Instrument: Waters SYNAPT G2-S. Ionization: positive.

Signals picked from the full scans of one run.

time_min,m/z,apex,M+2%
0.12,313.2127,2.8e2,-
0.12,186.1852,2.1e2,-
0.14,233.0685,3.4e2,-
0.14,333.1533,1.8e2,-
0.16,518.2734,4.2e2,-
0.16,209.9809,3.1e2,-
0.16,428.7324,2.3e2,-
0.16,140.9892,2.0e2,-
0.16,227.1255,1.9e2,-
0.17,180.1256,2.7e2,-
0.17,281.1716,2.2e2,-
0.21,232.0599,4.2e2,-
0.21,633.3332,3.0e2,-
0.21,169.0887,2.8e2,-
0.21,137.1080,2.5e2,-
0.23,450.2440,4.9e2,-
0.23,273.0869,2.4e2,-
0.23,114.0904,1.7e2,-
0.26,91.0543,2.7e2,-
0.26,277.0788,2.1e2,-
0.26,157.0673,2.0e2,-
0.28,281.0504,3.8e2,-
0.28,188.0247,2.4e2,-
0.29,336.1267,2.9e2,-
0.29,152.1187,2.8e2,-
0.31,307.0961,8.7e2,-
0.31,340.1785,3.2e2,-
0.36,154.9901,1.8e3,-
0.36,491.6057,1.5e3,-
0.36,151.9374,1.4e3,-
0.38,506.9812,1.6e5,7
0.38,1014.9468,6.8e4,42
0.38,113.9636,2.5e4,6
0.38,1030.9210,2.0e4,50
0.38,1012.9457,1.9e4,-
0.38,131.9299,1.1e4,-
0.38,469.8902,1.1e4,-
0.38,262.9563,7.9e3,-
0.38,131.9742,7.6e3,-
0.38,480.9344,6.3e3,22
